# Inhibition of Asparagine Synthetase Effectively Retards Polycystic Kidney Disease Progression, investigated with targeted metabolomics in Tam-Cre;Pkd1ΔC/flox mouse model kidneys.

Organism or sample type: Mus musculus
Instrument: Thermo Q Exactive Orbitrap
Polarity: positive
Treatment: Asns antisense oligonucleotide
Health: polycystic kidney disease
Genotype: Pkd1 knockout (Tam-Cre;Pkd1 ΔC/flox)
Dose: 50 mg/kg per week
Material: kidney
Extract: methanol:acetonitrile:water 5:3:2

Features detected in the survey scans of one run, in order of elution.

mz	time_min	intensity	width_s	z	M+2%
301.212	1.80	1.5e6	1	-	-
279.170	1.80	1.0e6	1	1	-
481.262	1.80	5.0e5	1	1	-
130.159	1.80	4.8e5	1	-	-
207.138	1.80	4.6e5	1	-	-
459.280	1.80	4.5e5	1	-	-
189.127	1.80	4.4e5	1	-	-
290.196	1.80	3.4e5	1	-	-
446.260	1.80	2.9e5	1	-	-
384.202	1.80	2.9e5	1	-	-
310.132	1.80	2.6e5	1	-	-
225.149	1.80	2.1e5	4	-	-
288.180	1.80	1.7e5	1	-	-
360.213	1.80	1.5e5	3	-	-
138.055	1.80	1.2e5	1	-	-
320.116	1.80	9.9e4	2	-	-
224.092	1.80	9.9e4	2	-	-
322.132	1.80	9.7e4	1	-	-
272.186	1.80	9.6e4	2	-	-
331.223	1.80	9.6e4	1	-	-
163.075	1.80	9.5e4	2	-	-
109.101	1.80	8.3e4	2	-	-
520.333	1.81	1.5e6	1	-	-
280.121	1.81	1.1e6	1	-	-
497.134	1.81	6.1e5	1	-	-
525.288	1.81	5.0e5	1	-	-
359.218	1.81	4.5e5	1	-	-
503.306	1.81	4.5e5	1	-	-
240.159	1.81	3.8e5	1	-	-
296.160	1.81	3.4e5	1	-	-
234.007	1.81	3.3e5	2	-	-
192.069	1.81	3.2e5	2	-	-
267.098	1.81	2.6e5	2	-	-
202.107	1.81	2.4e5	1	-	-
158.081	1.81	2.4e5	4	-	-
490.286	1.81	2.4e5	1	-	-
127.112	1.81	1.7e5	2	-	-
154.050	1.81	1.6e5	2	-	-
302.196	1.81	1.6e5	1	-	-
359.170	1.81	1.6e5	1	-	-
281.100	1.81	1.4e5	3	-	-
198.112	1.81	9.2e4	3	-	-
564.359	1.81	1.5e6	1	1	-
431.097	1.81	1.4e6	1	1	-
608.386	1.81	1.2e6	1	1	-
289.139	1.81	1.1e6	1	1	-
134.060	1.81	7.9e5	1	-	-
276.126	1.81	7.9e5	1	-	-
569.315	1.81	5.5e5	1	-	-
461.108	1.81	5.1e5	1	-	-
547.333	1.81	4.2e5	1	-	-
285.085	1.81	3.5e5	1	-	-
155.107	1.81	3.3e5	2	-	-
269.150	1.81	2.7e5	1	-	-
403.196	1.81	2.7e5	2	-	-
401.181	1.81	2.6e5	3	-	-
356.116	1.81	2.5e5	1	-	-
303.101	1.81	2.4e5	1	-	-
253.144	1.81	2.4e5	6	-	-
197.117	1.81	2.0e5	2	-	-
271.154	1.81	1.8e5	4	-	-
315.228	1.81	1.7e5	2	-	-
318.181	1.81	1.7e5	2	-	-
204.069	1.81	1.7e5	1	-	-
311.146	1.81	1.6e5	4	-	-
346.222	1.81	1.5e5	1	-	-
227.164	1.81	1.5e5	3	-	-
343.137	1.81	1.1e5	2	-	-
308.153	1.81	1.1e5	1	-	-
394.197	1.81	9.7e4	2	-	-
122.027	1.81	9.6e4	2	-	-
137.096	1.81	8.9e4	2	-	-
112.519	1.81	8.1e4	6	-	-
302.886	1.81	7.4e4	2	-	-
219.102	1.81	7.3e4	2	-	-
652.412	1.82	7.9e5	1	1	-
243.134	1.82	7.2e5	1	-	-
340.209	1.82	5.6e5	1	-	-
348.722	1.82	5.5e5	1	-	-
232.118	1.82	5.5e5	2	-	-
373.149	1.82	4.8e5	1	-	-
416.264	1.82	4.6e5	1	-	-
318.196	1.82	4.6e5	1	-	-
357.236	1.82	4.4e5	1	-	-
270.170	1.82	3.7e5	2	-	-
193.122	1.82	3.5e5	3	-	-
304.212	1.82	3.3e5	1	-	-
316.212	1.82	3.1e5	1	-	-
243.123	1.82	2.7e5	3	-	-
240.123	1.82	2.7e5	4	-	-
313.085	1.82	2.5e5	1	-	-
265.118	1.82	2.4e5	2	-	-
331.137	1.82	2.4e5	1	-	-
326.181	1.82	2.4e5	1	-	-
170.469	1.82	2.3e5	14	-	-
337.700	1.82	2.3e5	1	-	-
294.137	1.82	2.2e5	1	-	-
206.081	1.82	1.8e5	1	-	-
283.115	1.82	1.7e5	2	-	-
425.178	1.82	1.6e5	2	-	-
329.187	1.82	1.6e5	1	-	-
222.076	1.82	1.5e5	1	-	-
219.138	1.82	1.4e5	4	-	-
251.128	1.82	1.3e5	4	-	-
218.139	1.82	1.3e5	3	-	-
303.154	1.82	1.2e5	2	-	-
420.223	1.82	1.2e5	2	-	-
124.039	1.82	1.1e5	75	-	-
189.091	1.82	1.0e5	1	-	-
228.123	1.82	9.9e4	2	-	-
200.128	1.82	9.6e4	1	-	-
290.106	1.82	9.6e4	2	-	-
163.112	1.82	8.5e4	2	-	-
379.249	1.82	6.6e5	1	2	-
362.222	1.82	6.5e5	1	-	-
401.262	1.82	6.3e5	1	-	-
275.106	1.82	6.1e5	1	-	-
225.160	1.82	6.1e5	2	-	-
370.735	1.82	4.9e5	1	-	-
384.235	1.82	4.7e5	1	-	-
392.749	1.82	4.4e5	1	-	-
381.726	1.82	3.9e5	1	-	-
250.111	1.82	3.7e5	2	-	-
252.159	1.82	3.3e5	1	-	-
331.190	1.82	3.3e5	1	-	-
294.145	1.82	3.2e5	1	-	-
479.191	1.82	2.9e5	1	-	-
379.223	1.82	2.7e5	1	-	-
740.464	1.82	2.6e5	1	-	-
245.150	1.82	2.5e5	2	-	-
238.108	1.82	2.4e5	2	-	-
256.118	1.82	2.3e5	2	-	-
269.175	1.82	2.1e5	2	-	-
288.126	1.82	1.6e5	1	-	-
433.113	1.82	1.5e5	1	-	-
201.112	1.82	1.5e5	4	-	-
338.171	1.82	1.5e5	1	-	-
262.129	1.82	1.4e5	1	-	-
342.202	1.82	1.3e5	2	-	-
274.129	1.82	1.2e5	2	-	-
365.232	1.82	1.1e5	1	-	-
244.118	1.82	8.7e4	2	-	-
220.137	1.83	1.4e6	1	-	-
913.213	1.83	8.2e5	1	2	-
215.125	1.83	7.5e5	2	-	-
423.275	1.83	5.6e5	1	-	-
372.238	1.83	5.3e5	2	-	-
203.110	1.83	5.1e5	1	-	-
414.762	1.83	4.8e5	1	-	-
110.522	1.83	3.9e5	4	-	-
406.248	1.83	3.8e5	1	-	-
193.143	1.83	2.2e5	1	-	-
387.201	1.83	2.2e5	2	-	-
349.201	1.83	2.2e5	2	-	-
171.138	1.83	2.0e5	3	-	-
392.254	1.83	1.9e5	1	-	-
207.102	1.83	1.8e5	4	-	-
177.055	1.83	1.6e5	1	-	-
253.180	1.83	1.5e5	2	-	-
231.123	1.83	1.5e5	1	-	-
239.175	1.83	1.5e5	2	-	-
213.111	1.83	1.3e5	2	-	-
183.138	1.83	1.2e5	2	-	-
798.774	1.83	1.1e5	2	-	-
287.149	1.83	9.9e4	4	-	-
273.097	1.83	7.4e4	71	-	-
912.962	1.83	7.3e5	1	2	-
329.159	1.83	4.9e5	83	-	-
170.118	1.83	4.2e5	1	-	-
467.301	1.83	4.1e5	1	-	-
277.118	1.83	3.9e5	1	-	-
260.149	1.83	3.5e5	2	-	-
489.315	1.83	3.2e5	1	-	-
323.110	1.83	2.6e5	1	-	-
458.788	1.83	2.5e5	1	-	-
165.091	1.83	2.5e5	2	-	-
361.222	1.83	2.2e5	20	-	-
269.139	1.83	2.0e5	6	-	-
380.192	1.83	1.6e5	1	-	-
199.097	1.83	1.4e5	6	-	-
423.162	1.83	1.3e5	3	-	-
229.104	1.83	1.3e5	1	-	-
348.148	1.83	1.1e5	2	-	-
304.175	1.83	1.0e5	5	-	-
878.451	1.83	8.3e4	2	-	-
162.055	1.84	1.7e6	2	1	-
252.087	1.84	1.2e6	1	-	-
175.148	1.84	1.1e6	2	-	-
319.126	1.84	1.0e6	1	-	-
413.043	1.84	7.7e5	1	-	-
295.078	1.84	7.6e5	1	-	-
275.011	1.84	7.6e5	1	-	-
447.092	1.84	5.9e5	1	-	-
158.523	1.84	5.4e5	2	-	-
272.132	1.84	4.3e5	1	-	-
231.022	1.84	4.2e5	1	-	-
368.134	1.84	4.2e5	1	-	-
878.651	1.84	3.9e5	2	-	-
118.065	1.84	3.6e5	1	-	-
320.009	1.84	3.6e5	2	-	-
279.990	1.84	3.5e5	1	-	-
511.327	1.84	3.2e5	1	-	-
255.134	1.84	3.1e5	1	-	-
475.247	1.84	3.0e5	1	-	-
183.102	1.84	2.9e5	6	-	-
152.071	1.84	2.8e5	2	-	-
248.095	1.84	2.8e5	2	-	-
258.134	1.84	2.7e5	2	-	-
267.120	1.84	2.3e5	2	-	-
318.038	1.84	2.3e5	1	-	-
169.122	1.84	2.3e5	5	-	-
164.038	1.84	2.3e5	2	-	-
412.035	1.84	2.3e5	1	-	-
878.852	1.84	2.1e5	2	-	-
235.133	1.84	2.1e5	4	-	-
170.985	1.84	2.1e5	1	-	-
149.023	1.84	1.9e5	2	-	-
878.751	1.84	1.9e5	3	-	-
188.128	1.84	1.9e5	2	-	-
159.523	1.84	1.7e5	1	-	-
269.009	1.84	1.7e5	1	-	-
188.996	1.84	1.6e5	2	-	-
202.048	1.84	1.6e5	1	-	-
264.054	1.84	1.5e5	1	-	-
173.133	1.84	1.4e5	2	-	-
799.139	1.84	1.4e5	2	-	-
878.551	1.84	1.3e5	2	-	-
309.131	1.84	1.2e5	2	-	-
212.128	1.84	1.2e5	4	-	-
276.090	1.84	1.2e5	3	-	-
90.055	1.84	1.1e5	20	-	-
177.091	1.84	9.8e4	2	-	-
681.361	1.84	9.7e4	2	-	-
176.038	1.84	1.2e6	1	-	-
389.217	1.84	1.1e6	1	-	-
174.022	1.84	9.1e5	2	-	-
218.211	1.84	7.6e5	1	-	-
502.192	1.84	6.0e5	1	-	-
317.189	1.84	5.8e5	1	-	-
213.142	1.84	4.4e5	2	-	-
167.107	1.84	4.1e5	2	-	-
225.111	1.84	3.9e5	3	-	-
177.164	1.84	3.9e5	1	-	-
262.111	1.84	3.7e5	2	-	-
363.238	1.84	3.7e5	3	-	-
319.139	1.84	3.6e5	1	-	-
212.012	1.84	3.5e5	2	-	-
343.211	1.84	3.1e5	85	-	-
134.027	1.84	3.0e5	1	-	-
449.108	1.84	2.8e5	1	-	-
798.957	1.84	2.6e5	2	-	-
230.139	1.84	2.5e5	2	-	-
214.107	1.84	2.4e5	1	-	-
196.097	1.84	2.4e5	1	-	-
385.220	1.84	2.3e5	1	-	-
316.038	1.84	2.2e5	1	-	-
245.042	1.84	2.1e5	1	-	-
213.185	1.84	2.1e5	1	-	-
371.131	1.84	2.1e5	1	-	-
185.117	1.84	2.0e5	2	-	-
254.175	1.84	1.8e5	1	-	-
878.952	1.84	1.8e5	2	-	-
263.089	1.84	1.6e5	1	-	-
281.175	1.84	1.6e5	2	-	-
223.133	1.84	1.5e5	5	-	-
277.012	1.84	1.5e5	1	-	-
224.092	1.84	1.5e5	1	-	-
195.102	1.84	1.3e5	5	-	-
149.096	1.84	1.2e5	5	-	-
405.238	1.84	1.2e5	82	-	-
153.091	1.84	1.1e5	7	-	-
778.697	1.84	1.0e5	2	-	-
188.074	1.84	6.8e5	1	-	-
224.041	1.84	5.1e5	1	-	-
192.066	1.84	5.0e5	2	-	-
113.096	1.84	4.4e5	1	-	-
171.099	1.84	3.4e5	2	-	-
159.044	1.84	2.3e5	1	-	-
798.865	1.84	2.2e5	2	-	-
266.102	1.84	2.0e5	2	-	-
313.162	1.84	2.0e5	1	-	-
241.108	1.84	1.8e5	4	-	-
169.086	1.84	1.6e5	8	-	-
254.103	1.84	1.4e5	2	-	-
265.104	1.84	1.3e5	1	-	-
223.097	1.84	1.3e5	4	-	-
274.201	1.84	1.1e5	1	-	-
251.103	1.85	8.1e5	1	-	-
243.102	1.85	6.5e5	1	-	-
441.115	1.85	4.5e5	2	-	-
172.097	1.85	4.3e5	2	-	-
305.111	1.85	4.2e5	1	-	-
209.154	1.85	4.1e5	2	-	-
383.113	1.85	3.9e5	1	-	-
255.159	1.85	3.9e5	3	-	-
419.134	1.85	3.4e5	1	-	-
242.139	1.85	3.1e5	3	-	-
273.170	1.85	3.1e5	2	-	-
362.254	1.85	2.9e5	1	-	-
224.128	1.85	2.7e5	4	-	-
392.228	1.85	2.6e5	1	-	-
123.117	1.85	1.8e5	3	-	-
179.107	1.85	1.8e5	3	-	-
102.092	1.85	1.6e5	4	-	-
799.230	1.85	1.5e5	3	-	-
290.160	1.85	1.4e5	2	-	-
213.149	1.85	1.4e5	6	-	-
213.112	1.85	1.3e5	4	-	-
259.153	1.85	1.3e5	3	-	-
286.201	1.85	1.3e5	1	-	-
822.559	1.85	1.3e5	3	-	-
377.196	1.85	1.2e5	1	-	-
151.075	1.85	1.1e5	6	-	-
76.039	1.85	1.2e6	1	-	-
216.123	1.85	1.1e6	2	1	-
174.112	1.85	1.1e6	1	1	-
404.236	1.85	7.5e5	90	-	-
204.105	1.85	7.2e5	1	-	-
264.127	1.85	5.0e5	1	-	-
211.133	1.85	4.1e5	5	-	-
99.014	1.85	3.5e5	8	-	-
176.071	1.85	3.2e5	1	-	-
385.186	1.85	2.8e5	2	-	-
91.054	1.85	2.8e5	2	-	-
195.138	1.85	2.5e5	4	-	-
191.143	1.85	2.1e5	2	-	-
271.165	1.85	2.0e5	2	-	-
128.107	1.85	2.0e5	1	-	-
156.102	1.85	2.0e5	1	-	-
398.254	1.85	1.9e5	2	-	-
133.052	1.85	1.9e5	3	-	-
257.168	1.85	1.8e5	2	-	-
244.096	1.85	1.7e5	1	-	-
345.227	1.85	1.6e5	1	-	-
283.129	1.85	1.4e5	1	-	-
204.123	1.85	1.3e5	1	-	-
285.132	1.85	1.1e5	5	-	-
199.133	1.85	8.3e4	5	-	-
91.006	1.85	7.9e4	2	-	-
308.153	1.86	3.9e5	1	-	-
349.989	1.86	2.6e5	2	-	-
247.087	1.86	2.5e5	2	-	-
361.139	1.86	2.1e5	1	-	-
278.106	1.86	2.1e5	1	-	-
130.065	1.86	1.9e5	1	-	-
255.074	1.86	1.7e5	1	-	-
311.160	1.86	1.7e5	2	-	-
272.033	1.86	1.4e5	2	-	-
287.233	1.86	1.4e5	1	-	-
371.205	1.86	1.2e5	2	-	-
308.963	1.86	9.9e4	1	-	-
210.076	1.86	9.7e4	1	-	-
283.190	1.86	9.6e4	5	-	-
283.154	1.86	7.6e4	4	-	-
265.097	1.86	5.6e5	3	-	-
293.150	1.86	4.6e5	2	-	-
299.128	1.86	4.0e5	1	-	-
246.134	1.86	3.0e5	1	-	-
211.169	1.86	2.5e5	2	-	-
135.081	1.86	2.1e5	1	-	-
369.191	1.86	2.0e5	3	-	-
404.228	1.86	1.9e5	1	-	-
94.045	1.86	1.8e5	63	-	-
193.159	1.86	1.3e5	5	-	-
171.102	1.86	9.9e4	4	-	-
241.180	1.86	8.2e4	4	-	-
191.107	1.86	7.7e4	2	-	-
244.154	1.87	5.3e5	2	1	-
268.154	1.87	5.1e5	1	-	-
165.076	1.87	4.5e5	1	-	-
321.131	1.87	4.3e5	1	-	-
332.243	1.87	3.4e5	1	-	-
166.106	1.87	3.1e5	1	-	-
409.183	1.87	2.4e5	1	-	-
315.144	1.87	2.3e5	2	-	-
385.147	1.87	1.3e5	1	-	-
492.186	1.87	1.3e5	1	-	-
184.133	1.87	1.2e5	1	-	-
250.144	1.87	1.2e5	1	-	-
187.096	1.87	8.6e4	4	-	-
241.086	1.87	8.1e4	2	-	-
187.133	1.87	6.9e4	2	-	-
318.227	1.87	6.9e4	1	-	-
182.985	1.87	1.2e6	15	-	-
288.217	1.87	1.0e6	1	-	-
394.058	1.87	8.5e5	2	1	34
267.134	1.87	8.3e5	1	-	-
208.097	1.87	6.3e5	1	-	-
325.212	1.87	3.6e5	1	-	-
301.162	1.87	2.7e5	1	-	-
289.116	1.87	2.7e5	1	-	-
400.269	1.87	2.6e5	1	-	-
399.037	1.87	2.4e5	1	-	-
172.133	1.87	2.3e5	2	-	-
316.139	1.87	2.2e5	1	-	-
166.086	1.87	1.8e5	2	-	-
338.163	1.87	1.8e5	1	-	-
238.107	1.87	1.6e5	1	-	-
271.985	1.87	1.6e5	1	-	-
243.159	1.87	1.5e5	1	-	-
